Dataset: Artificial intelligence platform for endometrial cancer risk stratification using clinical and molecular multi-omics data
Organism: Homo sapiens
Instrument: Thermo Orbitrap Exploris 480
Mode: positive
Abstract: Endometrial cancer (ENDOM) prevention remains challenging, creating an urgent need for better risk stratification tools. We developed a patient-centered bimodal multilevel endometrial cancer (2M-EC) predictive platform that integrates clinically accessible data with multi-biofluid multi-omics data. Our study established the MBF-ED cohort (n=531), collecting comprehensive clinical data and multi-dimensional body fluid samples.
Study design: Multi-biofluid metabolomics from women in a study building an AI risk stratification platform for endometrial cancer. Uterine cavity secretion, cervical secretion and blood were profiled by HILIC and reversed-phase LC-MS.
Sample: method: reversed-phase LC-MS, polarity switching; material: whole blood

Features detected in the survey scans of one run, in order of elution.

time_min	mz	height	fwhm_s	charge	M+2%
8.39	114.128	1.9e6	7	-	-
8.39	124.084	1.3e6	3	-	-
8.39	766.489	1.3e6	4	-	-
8.39	131.118	1.1e6	8	-	-
8.39	105.110	9.2e5	11	-	-
8.40	110.298	5.4e6	3	-	-
8.40	496.400	2.9e6	3	-	-
8.40	236.241	1.0e6	13	-	-
8.40	119.129	9.4e5	6	-	-
8.40	119.120	6.8e5	9	-	-
8.41	479.332	4.7e6	5	-	-
8.41	125.000	4.3e6	4	-	-
8.41	496.277	2.9e6	4	-	-
8.41	98.984	2.3e6	4	-	-
8.41	226.120	1.9e6	4	-	-
8.42	465.378	2.2e6	7	-	-
8.42	533.344	2.0e6	3	-	-
8.42	103.125	9.3e5	13	-	-
8.42	83.086	9.0e5	12	-	-
8.42	133.135	8.3e5	8	-	-
8.43	483.408	2.5e6	7	-	-
8.43	144.138	1.3e6	62	-	-
8.43	100.076	6.4e5	3	-	-
8.44	506.360	6.1e6	4	1	-
8.44	438.378	5.2e6	7	-	-
8.44	443.334	3.3e6	5	-	-
8.44	421.352	2.9e6	7	-	-
8.44	447.346	2.0e6	3	-	-
8.44	101.120	1.6e6	18	-	-
8.44	783.572	9.1e5	11	-	-
8.44	159.149	7.5e5	13	-	-
8.45	452.372	5.4e6	3	1	-
8.45	445.330	1.2e6	3	-	-
8.45	421.332	1.0e6	3	-	-
8.48	377.326	3.3e6	8	-	-
8.49	459.248	4.9e6	13	-	-
8.49	599.439	4.3e6	5	-	-
8.50	313.274	3.7e6	5	-	-
8.50	124.086	3.5e6	4	-	-
8.50	258.110	2.5e6	5	-	-
8.51	535.299	2.4e6	7	-	-
8.51	993.729	1.8e6	5	-	-
8.51	110.521	1.7e6	3	-	-
8.52	429.318	3.6e6	5	-	-
8.53	554.392	5.5e6	7	-	-
8.54	1067.702	2.8e6	5	1	-
8.57	1039.669	2.6e6	5	-	-
8.58	560.311	5.2e6	5	1	-
8.58	113.189	3.7e6	5	-	-
8.58	113.300	1.1e6	4	-	-
8.59	116.079	5.4e6	3	-	-
8.59	975.641	2.3e6	3	1	-
8.59	658.509	2.2e6	5	-	-
8.59	130.590	2.2e6	4	-	-
8.59	116.191	2.0e6	3	-	-
8.59	499.371	1.3e6	3	-	-
8.59	625.453	1.3e6	3	-	-
8.60	580.408	5.4e6	5	1	-
8.61	336.311	3.9e6	3	-	-
8.61	614.484	2.3e6	5	-	-
8.61	436.282	1.4e6	3	-	-
8.61	527.435	1.2e6	9	-	-
8.61	476.275	1.2e6	3	-	-
8.62	485.264	3.0e6	7	-	-
8.62	530.325	2.1e6	3	-	-
8.62	151.096	1.6e6	3	-	-
8.62	598.386	1.1e6	6	-	-
8.62	576.340	7.5e5	3	-	-
8.63	570.457	3.0e6	5	-	-
8.63	413.305	1.8e6	3	-	-
8.64	892.656	2.5e6	3	-	-
8.64	521.343	2.4e6	17	-	-
8.64	590.381	1.3e6	3	-	-
8.64	677.449	1.1e6	3	-	-
8.64	83.060	9.7e5	24	-	-
8.65	324.289	1.2e6	3	-	-
8.65	455.346	1.1e6	3	-	-
8.67	502.290	5.1e6	4	1	-
8.67	1069.719	4.1e6	3	1	-
8.67	308.295	1.6e6	4	-	-
8.67	100.076	6.3e5	20	-	-
8.68	570.353	4.9e6	3	1	-
8.68	848.630	3.7e6	3	1	-
8.68	1031.703	3.2e6	4	1	36
8.68	352.321	3.1e6	3	-	-
8.68	447.347	3.0e6	23	1	-
8.68	526.432	2.7e6	8	-	-
8.68	462.298	2.6e6	4	-	-
8.68	336.326	2.4e6	4	1	-
8.68	465.358	2.4e6	7	1	-
8.68	429.336	2.3e6	5	1	-
8.68	445.331	1.9e6	5	-	-
8.68	335.294	9.6e5	3	-	-
8.68	319.299	8.7e5	4	-	-
8.68	387.325	6.6e5	4	-	-
8.68	118.128	6.4e5	5	-	-
8.68	119.129	5.5e5	12	-	-
8.69	521.420	3.1e6	3	-	-
8.69	102.124	2.3e6	12	-	-
8.69	487.339	1.1e6	4	-	-
8.69	1057.721	1.0e6	3	-	-
8.69	249.185	9.3e5	7	-	-
8.69	411.325	5.5e5	11	-	-
8.70	804.603	6.1e6	3	1	-
8.70	509.335	4.3e6	5	-	-
8.70	1027.711	1.0e6	3	-	-
8.70	463.342	1.0e6	8	-	-
8.70	421.331	7.3e5	6	-	-
8.71	959.683	4.7e6	3	1	-
8.71	1001.695	3.5e6	3	1	-
8.71	989.693	2.7e6	5	-	-
8.71	1028.717	1.1e6	4	-	-
8.71	518.299	8.5e5	5	-	-
8.72	90.091	6.3e6	13	-	-
8.72	443.253	1.6e6	3	-	-
8.72	377.341	5.1e5	5	-	-
8.73	765.534	8.9e5	5	-	-
8.73	474.366	8.4e5	15	-	-
8.73	118.128	7.5e5	5	-	-
8.73	331.263	7.4e5	8	-	-
8.73	132.144	7.3e5	9	-	-
8.74	977.693	6.0e6	4	1	15
8.74	961.697	4.0e6	3	1	-
8.74	263.237	2.1e6	3	-	-
8.74	990.695	1.3e6	5	-	-
8.74	809.589	8.0e5	9	-	-
8.74	520.316	7.8e5	4	-	-
8.74	498.320	7.2e5	4	-	-
8.74	465.376	4.8e5	3	-	-
8.75	963.712	4.8e6	3	1	20
8.75	280.264	4.1e6	3	1	-
8.75	492.345	2.0e6	4	1	-
8.75	550.405	6.7e5	3	-	-
8.75	115.123	4.8e5	6	-	-
8.77	1019.702	6.3e6	3	1	15
8.77	1005.687	4.4e6	4	1	-
8.77	445.269	1.3e6	5	-	-
8.77	548.311	1.2e6	4	-	-
8.77	568.408	1.1e6	3	-	-
8.77	497.318	6.5e5	3	-	-
8.78	473.264	1.3e6	5	-	-
8.78	528.342	9.4e5	3	-	-
8.78	768.590	8.9e5	19	-	-
8.78	536.282	7.3e5	5	-	-
8.78	104.135	7.2e5	11	-	-
8.78	143.162	6.4e5	15	-	-
8.78	87.092	5.1e5	5	-	-
8.78	435.347	4.2e5	5	-	-
8.79	75.055	6.2e6	38	-	-
8.79	449.363	4.1e6	7	1	-
8.79	489.356	2.1e6	7	1	-
8.79	433.331	1.2e6	11	-	-
8.79	438.379	9.2e5	11	-	-
8.79	787.598	7.9e5	13	-	-
8.79	221.222	5.4e5	15	-	-
8.79	573.451	4.9e5	7	-	-
8.80	403.357	4.5e6	5	1	-
8.80	431.352	3.1e6	7	1	-
8.80	93.037	2.3e6	59	-	-
8.80	677.481	1.6e6	4	-	-
8.80	574.387	1.3e6	4	-	-
8.80	413.341	1.1e6	12	-	-
8.80	415.321	9.1e5	9	-	-
8.80	455.352	5.8e5	15	-	-
8.81	1003.709	3.0e6	7	1	-
8.81	1015.745	2.9e6	3	1	59
8.81	471.284	1.8e6	4	-	-
8.81	783.573	1.6e6	14	-	-
8.81	223.169	1.5e6	7	-	-
8.81	1029.723	1.3e6	3	-	-
8.81	541.387	1.1e6	3	-	-
8.81	483.384	7.8e5	5	-	-
8.81	105.110	7.4e5	13	-	-
8.81	352.321	7.3e5	4	-	-
8.81	205.159	7.0e5	4	-	-
8.81	494.391	6.6e5	6	-	-
8.81	73.084	5.9e5	7	-	-
8.81	558.354	5.8e5	3	-	-
8.81	132.132	5.2e5	5	-	-
8.81	431.316	4.4e5	9	-	-
8.82	277.216	2.2e6	7	-	-
8.82	460.279	1.3e6	4	-	-
8.82	387.326	1.1e6	3	-	-
8.82	266.285	8.1e5	3	-	-
8.82	433.367	8.0e5	13	-	-
8.82	466.360	5.8e5	5	-	-
8.83	135.084	3.9e6	22	-	-
8.83	633.453	1.7e6	3	-	-
8.83	415.357	7.7e5	13	-	-
8.83	377.326	5.8e5	8	-	-
8.83	614.483	5.6e5	4	-	-
8.84	732.553	5.2e6	17	1	14
8.84	440.314	2.7e6	3	-	-
8.84	468.308	1.6e6	3	-	-
8.84	650.437	1.4e6	3	-	-
8.84	81.070	1.2e6	14	-	-
8.84	806.566	1.2e6	11	1	-
8.84	221.154	1.0e6	9	-	-
8.84	251.201	9.9e5	11	-	-
8.84	346.009	9.5e5	16	-	-
